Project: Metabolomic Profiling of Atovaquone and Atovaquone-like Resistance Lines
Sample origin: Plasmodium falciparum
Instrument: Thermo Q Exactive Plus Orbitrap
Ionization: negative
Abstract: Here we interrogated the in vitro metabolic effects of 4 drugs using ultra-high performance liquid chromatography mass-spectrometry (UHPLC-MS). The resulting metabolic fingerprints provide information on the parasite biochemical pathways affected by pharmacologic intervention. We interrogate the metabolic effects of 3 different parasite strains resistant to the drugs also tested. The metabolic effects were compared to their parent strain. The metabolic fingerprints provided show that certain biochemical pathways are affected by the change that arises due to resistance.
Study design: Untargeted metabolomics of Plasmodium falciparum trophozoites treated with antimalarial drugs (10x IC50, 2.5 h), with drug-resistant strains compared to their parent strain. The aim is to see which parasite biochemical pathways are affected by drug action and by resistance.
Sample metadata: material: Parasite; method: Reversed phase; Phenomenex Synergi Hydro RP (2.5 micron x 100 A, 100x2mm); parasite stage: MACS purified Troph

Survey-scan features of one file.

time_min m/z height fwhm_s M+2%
0.68 96.970 3.5e5 23 -
0.76 236.992 5.3e5 4 17
0.76 187.010 2.7e5 4 13
0.76 176.981 2.3e5 4 46
0.76 258.940 1.4e5 4 19
0.76 238.981 9.6e4 4 -
0.77 359.015 4.7e5 4 15
0.77 301.027 3.4e5 3 30
0.77 229.057 2.1e5 4 11
0.77 485.049 1.9e5 2 40
0.77 379.004 1.8e5 3 -
0.77 329.022 1.7e5 3 -
0.77 501.026 1.0e5 3 20
0.79 299.006 3.5e5 3 -
0.79 425.040 2.7e5 3 25
0.79 269.013 1.1e5 4 -
0.79 441.018 1.1e5 4 -
0.80 284.029 3.0e5 5 13
0.80 507.043 2.8e5 3 25
0.80 589.046 1.4e5 2 -
0.80 381.010 1.4e5 2 -
0.80 116.972 9.8e4 8 -
0.82 529.038 3.9e5 6 11
0.82 611.041 2.2e5 6 14
0.82 693.044 1.2e5 5 -
0.83 709.019 9.2e4 16 -
0.85 545.012 1.7e5 18 -
0.85 627.016 1.1e5 16 18
0.86 217.003 2.1e5 10 -
0.89 141.033 2.1e5 5 -
0.89 203.023 1.6e5 12 -
0.89 141.000 1.6e5 6 -
0.89 141.028 1.5e5 5 -
0.89 465.006 1.0e5 18 -
0.95 141.000 2.4e5 6 -
0.99 463.009 4.6e5 18 -
0.99 299.002 2.5e5 16 -
0.99 478.982 1.4e5 13 -
1.00 381.005 3.8e5 17 -
1.02 140.987 9.4e4 6 -
1.04 141.000 2.7e5 6 -
1.06 141.003 1.7e5 13 -
1.06 140.995 9.2e4 2 -
1.08 787.988 1.0e5 9 -
1.09 127.001 6.1e5 18 -
1.09 227.101 5.9e5 8 -
1.09 145.098 4.5e5 23 -
1.09 797.042 4.3e5 19 -
1.09 254.968 3.0e5 8 13
1.09 251.051 2.6e5 23 -
1.09 291.007 2.6e5 16 -
1.09 434.948 2.4e5 9 -
1.09 333.054 2.2e5 12 -
1.09 651.007 1.9e5 6 -
1.09 373.011 1.8e5 15 -
1.09 471.034 1.8e5 10 -
1.09 309.104 1.5e5 12 -
1.09 415.057 1.3e5 12 -
1.09 763.964 1.1e5 8 -
1.09 306.981 1.0e5 12 -
1.10 747.990 2.9e5 9 -
1.10 569.004 2.7e5 9 -
1.10 338.969 2.2e5 9 -
1.10 209.004 2.1e5 8 -
1.10 391.108 1.4e5 12 -
1.10 185.022 1.3e5 12 -
1.10 388.985 1.3e5 10 -
1.10 696.932 1.2e5 6 -
1.10 733.012 1.2e5 10 -
1.11 772.015 1.6e5 5 -
1.12 322.995 7.2e5 9 -
1.12 141.028 2.8e5 8 -
1.12 141.005 2.5e5 5 -
1.12 352.945 1.1e5 6 -
1.12 140.995 1.0e5 6 -
1.12 141.039 1.0e5 3 -
1.12 764.959 1.0e5 10 -
1.12 764.027 9.4e4 7 -
1.12 473.110 9.4e4 9 -
1.13 680.958 6.1e5 8 19
1.13 598.954 5.8e5 9 21
1.13 762.961 4.8e5 9 -
1.13 141.034 4.5e5 6 -
1.13 516.951 4.0e5 8 24
1.13 487.001 3.8e5 8 -
1.13 634.039 3.8e5 9 -
1.13 732.016 3.6e5 12 -
1.13 389.030 3.2e5 10 -
1.13 748.985 2.1e5 10 -
1.13 141.047 1.6e5 8 -
1.13 323.001 1.4e5 9 -
1.13 778.935 1.1e5 6 -
1.13 738.999 1.1e5 9 -
1.13 470.987 9.9e4 8 -
1.13 798.045 9.9e4 16 -
1.14 141.000 4.0e5 6 -
1.14 780.001 1.4e5 9 -
1.14 158.995 9.7e4 13 -
1.14 349.028 9.5e4 12 -
1.15 141.000 3.8e5 6 -
